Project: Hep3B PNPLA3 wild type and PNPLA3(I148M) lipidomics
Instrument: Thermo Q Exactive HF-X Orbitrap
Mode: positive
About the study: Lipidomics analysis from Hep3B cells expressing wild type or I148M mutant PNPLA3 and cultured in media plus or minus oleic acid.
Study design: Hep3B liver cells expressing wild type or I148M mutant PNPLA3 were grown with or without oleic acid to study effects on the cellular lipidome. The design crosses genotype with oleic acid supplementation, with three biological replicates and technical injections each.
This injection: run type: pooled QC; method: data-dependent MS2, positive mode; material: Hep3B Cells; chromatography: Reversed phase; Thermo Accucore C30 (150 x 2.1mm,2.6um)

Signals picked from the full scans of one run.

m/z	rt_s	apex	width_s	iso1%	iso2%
914.874	1298	2.9e6	6	-	-
900.905	1298	6.7e5	5	-	-
663.453	1298	6.7e5	43	-	-
908.960	1298	6.7e5	4	-	-
916.907	1298	6.5e5	6	-	-
760.690	1298	5.1e5	5	-	-
1517.417	1298	4.8e5	3	134	-
906.355	1298	4.8e5	4	-	-
775.711	1298	4.6e5	3	-	-
226.965	1298	4.4e5	6	-	-
898.929	1299	2.9e6	5	-	-
963.912	1299	2.8e6	8	28	-
948.892	1299	2.3e6	6	68	16
899.917	1299	2.0e6	5	-	-
915.891	1299	2.0e6	6	-	-
927.775	1299	1.4e6	4	69	20
226.707	1299	6.7e5	6	-	-
226.714	1299	5.4e5	6	-	-
877.804	1299	4.9e5	7	-	-
1002.939	1299	4.6e5	5	81	-
214.557	1299	4.0e5	11	-	-
1558.450	1299	5.4e5	5	-	-
758.680	1300	9.1e5	6	67	-
890.825	1300	4.6e5	3	-	-
758.713	1300	3.3e5	6	-	-
1012.920	1300	1.7e6	8	-	-
730.681	1300	7.0e5	10	-	-
233.078	1300	2.6e5	6	-	-
1036.924	1301	2.9e6	5	69	36
1769.645	1301	2.8e6	3	136	84
937.893	1301	1.4e6	6	38	-
1028.931	1301	4.4e5	4	-	-
711.629	1301	2.2e5	3	-	-
383.367	1301	8.2e5	6	-	-
220.204	1301	3.9e5	4	-	-
890.546	1301	3.8e5	3	-	-
220.210	1301	3.6e5	3	-	-
220.460	1301	3.1e5	3	-	-
732.658	1301	3.1e5	4	-	-
748.682	1301	2.2e5	5	-	-
885.788	1302	2.4e6	4	84	36
1743.629	1302	2.0e6	2	115	70
873.249	1302	1.8e6	4	-	-
874.240	1302	1.1e6	3	-	-
901.762	1302	9.8e5	3	61	-
875.229	1302	4.1e5	2	-	-
220.455	1302	3.1e5	4	-	-
888.513	1302	1.9e6	3	-	-
894.847	1302	1.8e6	4	70	-
889.531	1302	1.1e6	4	-	-
1564.494	1302	9.0e5	2	99	45
998.910	1302	8.9e5	3	51	37
1022.907	1302	5.4e5	6	84	-
996.892	1302	3.5e5	5	-	-
570.457	1302	3.3e5	6	-	-
526.431	1302	2.5e5	25	-	-
1538.474	1303	2.5e6	3	110	56
1338.270	1303	8.9e5	2	101	60
635.596	1303	8.9e5	2	-	-
663.607	1303	8.4e5	3	49	-
680.634	1303	7.7e5	5	-	-
1352.292	1303	5.4e5	2	126	-
381.351	1303	4.3e5	3	-	-
725.656	1303	2.4e5	2	-	-
211.096	1303	2.2e5	15	-	-
1300.260	1303	9.5e5	3	-	-
1531.428	1303	6.5e5	3	110	56
674.671	1303	5.5e5	4	-	-
1361.353	1303	4.3e5	2	-	-
1302.270	1303	3.9e5	2	-	-
214.565	1303	3.6e5	2	-	-
1332.314	1304	2.6e6	3	-	-
1990.969	1304	1.7e6	3	134	88
1026.994	1304	1.1e6	5	83	32
703.708	1304	1.1e6	4	50	-
1316.293	1304	6.6e5	3	93	66
419.315	1304	5.9e5	205	-	-
673.614	1304	4.0e5	7	-	-
975.907	1304	4.0e5	9	-	-
689.693	1304	2.3e5	2	-	-
1983.923	1304	2.6e6	4	132	99
1331.225	1304	4.6e5	5	89	-
1355.309	1304	3.7e5	5	-	-
369.221	1304	1.9e5	4	-	-
1309.250	1305	8.4e5	5	84	46
261.257	1305	3.1e5	9	-	-
1325.271	1305	1.7e6	5	-	-
259.242	1305	7.8e5	11	-	-
1312.273	1305	3.4e5	4	-	-
1982.921	1305	3.3e5	3	-	-
1313.260	1305	2.7e5	4	52	-
285.257	1305	2.6e5	7	-	-
255.210	1305	2.4e5	7	-	-
216.183	1305	1.9e5	9	-	-
1061.930	1305	1.9e5	6	-	-
902.815	1306	1.2e6	2	61	-
876.800	1306	1.2e6	2	72	-
904.829	1306	1.0e6	2	-	-
371.433	1306	9.4e5	7	-	-
367.287	1306	8.6e5	8	-	-
850.784	1306	7.9e5	2	34	-
273.257	1306	6.6e5	9	-	-
233.226	1306	4.4e5	10	-	-
848.770	1306	3.3e5	3	-	-
874.785	1306	3.1e5	3	-	-
372.445	1306	2.6e5	7	-	-
368.282	1306	2.6e5	7	-	-
1341.527	1306	2.1e5	3	64	-
219.760	1306	1.9e5	4	-	-
287.273	1306	8.9e5	9	29	-
229.195	1306	5.8e5	9	-	-
313.288	1306	4.8e5	8	-	-
203.179	1306	4.3e5	8	22	-
245.226	1306	2.4e5	9	-	-
1019.951	1307	2.2e6	6	72	-
257.226	1307	1.2e6	9	24	-
243.210	1307	1.2e6	9	22	-
215.179	1307	8.7e5	9	-	-
201.164	1307	5.0e5	9	25	-
219.210	1307	4.7e5	9	-	-
1306.323	1307	3.4e5	2	-	-
698.672	1307	2.5e5	5	-	-
1022.962	1307	2.2e5	6	-	-
1060.925	1307	2.2e5	6	-	-
217.105	1307	2.1e5	16	-	-
205.195	1307	1.9e5	7	-	-
260.245	1307	1.9e5	8	-	-
221.226	1307	1.8e5	8	-	-
1302.205	1307	1.2e6	6	121	52
247.242	1307	4.7e5	8	-	-
651.607	1307	3.3e5	7	53	-
724.695	1307	3.1e5	6	-	-
219.089	1307	2.3e5	4	-	-
218.866	1307	2.2e5	5	54	-
327.304	1307	2.1e5	9	-	-
218.978	1308	3.0e5	5	-	-
214.559	1308	2.1e5	5	-	-
670.640	1308	2.0e6	7	-	-
723.510	1308	2.4e5	15	-	-
982.877	1308	1.7e5	4	-	-
673.586	1309	6.1e5	7	67	-
1324.177	1309	6.0e5	5	103	-
1324.260	1309	3.5e5	5	-	-
217.195	1309	3.4e5	9	-	-
702.536	1309	1.7e5	8	-	-
696.665	1309	1.4e6	7	52	-
1305.355	1309	3.8e5	5	100	-
1305.218	1309	3.1e5	5	48	-
299.273	1309	2.2e5	9	-	-
1376.296	1309	2.0e5	4	-	-
1307.323	1309	1.9e5	5	-	-
725.693	1309	1.7e5	8	55	-
1345.249	1310	2.2e6	3	109	77
1062.941	1310	2.1e6	3	80	32
694.649	1310	1.5e6	3	69	-
998.910	1310	8.6e5	4	69	-
647.596	1310	7.3e5	4	53	-
1996.852	1310	4.5e5	2	57	49
619.565	1310	2.6e5	4	-	-
997.897	1310	1.9e5	6	-	-
1943.818	1311	1.3e6	2	152	107
1333.247	1311	5.9e5	3	106	45
1276.190	1311	4.7e5	2	85	46
1951.868	1311	3.5e5	2	70	-
565.566	1311	1.7e5	9	-	-
720.665	1311	1.4e6	3	57	18
1917.802	1311	1.3e6	2	139	102
1300.261	1311	1.0e6	3	86	42
1298.169	1311	2.2e5	2	114	41
1925.856	1311	1.7e5	2	96	-
1896.788	1312	2.2e5	4	-	-
865.840	1312	1.7e5	6	-	-
1272.153	1313	5.3e5	5	93	57
1897.744	1313	3.3e5	5	67	46
210.306	1313	1.9e5	5	-	-
1280.477	1313	1.8e5	4	-	-
621.580	1313	2.6e5	7	-	-
1034.910	1314	7.3e5	9	82	-
1250.176	1314	1.7e6	5	104	43
1995.850	1314	2.7e5	3	174	110
993.934	1314	2.2e5	4	-	-
751.636	1315	5.1e5	4	54	-
1281.497	1315	1.8e5	4	-	-
631.565	1315	7.1e5	8	54	-
1933.820	1315	5.1e5	6	45	-
729.653	1315	3.6e5	6	-	-
864.837	1315	3.3e5	7	-	-
228.232	1315	2.9e5	19	-	-
663.639	1315	2.4e5	14	-	-
1008.895	1316	1.3e6	4	76	-
1611.496	1316	1.3e6	2	121	76
1475.327	1316	3.2e5	2	108	68
1290.210	1316	3.0e5	4	74	-
1307.232	1316	2.6e6	7	94	56
991.865	1316	2.5e6	4	66	30
1036.925	1316	1.8e6	13	89	-
988.009	1316	8.9e5	4	-	-
1281.216	1316	6.1e5	5	104	-
1715.559	1316	5.2e5	2	131	75
987.758	1316	4.2e5	3	-	-
684.656	1316	2.6e5	2	-	-
239.127	1316	2.5e5	15	-	-
313.143	1316	2.0e5	2	-	-
1042.981	1317	1.8e6	3	67	24
1955.785	1317	1.3e6	3	136	-
1028.959	1317	1.0e6	3	70	28
969.885	1317	9.1e5	4	74	-
958.880	1317	7.5e5	3	-	-
1585.482	1317	7.3e5	2	88	58
713.645	1317	5.5e5	12	-	-
246.723	1317	4.7e5	5	-	-
1689.541	1317	3.2e5	2	134	-
977.921	1317	2.0e6	4	-	-
996.024	1317	2.0e6	4	-	-
605.548	1317	1.7e6	9	44	-
978.909	1317	1.5e6	4	-	-
997.040	1317	1.5e6	4	-	-
1000.925	1317	1.4e6	4	55	-
660.600	1317	9.8e5	5	-	-
1007.841	1317	6.7e5	4	67	-
723.601	1317	6.1e5	187	62	-
998.059	1317	6.1e5	4	-	-
979.898	1317	6.0e5	4	-	-
1651.525	1317	4.3e5	4	93	-
877.803	1317	4.0e5	9	-	-
246.730	1317	3.9e5	5	-	-
246.974	1317	3.5e5	4	-	-
282.279	1317	3.1e5	75	-	-
904.827	1317	3.1e5	8	-	-
1024.926	1317	3.0e5	5	-	-
838.820	1317	2.8e5	3	-	-
1083.001	1317	2.8e5	4	-	-
246.981	1317	2.7e5	4	-	-
969.649	1318	2.4e6	5	-	-
952.258	1318	2.4e6	5	-	-
1929.768	1318	2.2e6	3	129	103
970.665	1318	1.6e6	5	-	-
953.247	1318	1.6e6	5	-	-
659.596	1318	1.4e6	6	-	-
1002.940	1318	1.4e6	5	65	31
961.782	1318	1.2e6	5	-	-
961.805	1318	1.0e6	4	-	-
665.654	1318	7.5e5	43	-	-
301.288	1318	6.3e5	7	-	-
302.794	1318	4.9e5	4	-	-
954.232	1318	4.5e5	5	-	-
240.226	1318	3.3e5	6	-	-
240.477	1318	3.3e5	5	-	-
1639.523	1318	3.0e5	3	-	-
961.443	1318	2.9e5	5	72	-
240.470	1318	2.8e5	6	-	-
279.093	1318	2.4e5	40	-	-
1903.756	1318	1.6e6	4	130	84
943.866	1318	6.7e5	5	75	36
716.663	1318	5.1e5	6	-	-
971.684	1318	5.0e5	5	-	-
731.685	1318	4.2e5	19	-	-
240.219	1318	4.1e5	5	-	-
961.749	1318	3.8e5	2	-	-
274.274	1318	3.2e5	30	-	-
960.330	1318	3.0e5	4	-	-
481.443	1318	2.0e5	18	-	-
965.850	1319	2.8e6	5	64	22
214.560	1319	6.9e5	4	-	-
1625.509	1319	5.7e5	6	159	96
397.382	1319	4.0e5	6	-	-
1056.985	1319	2.5e5	3	-	-
852.798	1319	2.4e5	6	-	-
256.263	1319	2.1e5	22	-	-
981.822	1319	6.7e5	6	77	-
302.788	1319	5.4e5	8	-	-
1614.509	1319	4.8e5	6	41	-
1337.271	1319	4.4e5	4	-	-
671.651	1319	3.9e5	8	-	-
732.659	1319	2.0e5	16	-	-
1310.252	1320	1.2e6	3	52	-
715.658	1320	9.8e5	5	-	-
1599.493	1320	8.3e5	5	121	64
1293.223	1320	4.0e5	4	-	-
658.509	1320	2.8e5	3	-	-
700.606	1320	2.7e5	46	-	-
933.865	1320	2.4e5	5	-	-
1295.233	1320	1.7e6	4	108	53
371.368	1320	8.9e5	3	35	-
1877.740	1320	6.0e5	5	156	98
313.321	1320	2.7e5	21	-	-
464.373	1320	2.4e5	182	-	-
639.582	1320	2.3e5	14	-	-
551.503	1321	2.3e6	4	36	-
633.581	1321	2.1e6	7	39	-
656.633	1321	1.2e6	4	42	-
991.946	1321	9.1e5	6	31	-
1335.263	1321	6.2e5	6	115	-
1573.476	1321	4.0e5	5	154	-
1278.206	1321	3.5e5	3	96	-
664.621	1321	2.8e5	4	-	-
614.483	1321	2.3e5	171	-	-
243.210	1321	2.0e5	5	-	-
945.317	1321	1.8e5	8	-	-
233.722	1321	1.8e5	7	-	-
702.536	1321	1.7e5	8	-	-
1321.248	1321	2.2e6	4	96	58
1347.263	1321	8.2e5	3	82	53
1041.958	1321	4.0e5	4	-	-
1853.730	1321	3.5e5	6	-	-
736.541	1321	3.2e5	13	-	-
509.474	1321	2.8e5	16	-	-
239.128	1321	2.5e5	183	-	-
710.680	1321	2.4e5	4	-	-
565.565	1321	2.4e5	5	-	-
1960.849	1321	2.4e5	2	-	-
1029.936	1321	2.3e5	5	-	-
247.241	1321	1.8e5	3	-	-
371.356	1322	7.4e5	4	-	-
1411.294	1322	5.8e5	3	96	47
935.772	1322	4.0e5	6	-	-
714.649	1322	2.4e5	8	-	-
664.457	1322	2.3e5	110	-	-
755.668	1322	2.2e5	2	-	-
383.330	1322	2.1e5	4	-	-
257.226	1322	2.1e5	5	-	-
681.593	1322	2.1e5	101	-	-
556.441	1322	1.7e5	115	-	-
926.589	1323	7.6e5	6	-	-
943.279	1323	7.3e5	8	-	-
944.295	1323	5.2e5	8	-	-
927.577	1323	5.1e5	6	-	-
1437.309	1323	4.6e5	4	139	71
777.650	1323	3.4e5	5	46	-
1689.541	1323	2.7e5	4	141	-
1851.725	1323	2.6e5	6	-	-
1527.359	1323	2.6e5	2	118	-
708.664	1323	2.2e5	3	-	-
928.566	1323	2.2e5	6	-	-
371.433	1323	1.9e5	4	-	-
814.738	1323	1.7e5	7	-	-
719.648	1323	2.3e5	4	-	-
1050.940	1323	2.0e5	9	-	-
1056.964	1323	2.5e5	3	-	-
1715.556	1323	2.5e5	5	-	-
760.693	1324	4.1e5	9	63	-
1852.727	1324	3.3e5	6	-	-
680.480	1324	1.8e5	124	-	-
939.834	1324	1.3e6	9	62	27
1064.956	1324	1.1e6	5	84	-
575.502	1324	6.1e5	6	47	-
955.807	1324	4.4e5	8	66	-
734.680	1324	4.1e5	4	-	-
1028.935	1324	3.4e5	6	-	-
827.745	1324	1.9e5	5	-	-
313.273	1324	1.8e5	35	-	-
644.493	1324	1.7e5	4	-	-
690.644	1325	6.7e5	13	-	-
992.903	1325	2.4e5	3	69	-
826.742	1325	2.2e5	4	-	-
607.565	1325	1.8e6	5	44	11
1038.939	1325	1.3e6	9	75	-
579.534	1325	1.0e6	5	48	7
927.572	1325	2.5e5	3	-	-
952.250	1325	1.9e5	3	-	-
1825.708	1325	1.9e5	3	126	77
938.894	1326	1.0e6	10	23	-
735.683	1326	2.5e5	4	-	-
900.913	1326	3.1e5	4	-	-
916.920	1326	2.9e5	4	-	-
917.937	1326	1.9e5	3	-	-
901.902	1326	1.7e5	5	-	-
913.819	1327	7.6e5	4	63	29
549.487	1327	6.5e5	6	40	-
718.645	1327	3.4e5	85	-	-
929.792	1327	2.3e5	4	53	-
1023.912	1327	1.7e5	2	-	-
1283.232	1327	2.0e5	5	87	-
1028.957	1328	8.9e5	4	65	33
664.632	1328	4.6e5	5	-	-
1024.925	1328	2.3e5	12	72	-
523.472	1328	2.4e5	4	-	-
1005.881	1328	2.1e5	4	84	-
656.633	1329	6.0e5	5	49	-
702.650	1329	5.8e5	9	-	-
1057.964	1329	1.7e5	11	43	-
1003.942	1329	1.3e6	6	33	12
1295.233	1329	8.9e5	3	86	48
1026.941	1329	2.9e5	10	83	-
979.865	1330	3.8e5	6	65	27
1361.280	1330	2.2e5	3	104	52
722.680	1331	7.2e5	5	-	-
978.929	1331	2.7e5	9	20	-
953.849	1332	1.8e5	7	66	-
1090.973	1333	5.4e5	5	81	41
675.628	1335	8.9e5	9	48	14
918.883	1335	4.5e5	7	68	-
243.211	1335	4.5e5	5	24	-
371.432	1335	3.9e5	5	-	-
1349.280	1336	9.5e5	5	103	52
1381.252	1336	4.3e5	5	60	27
259.242	1336	3.2e5	5	-	-
273.257	1336	2.9e5	5	24	-
247.242	1336	2.4e5	5	-	-
229.195	1336	2.3e5	5	-	-
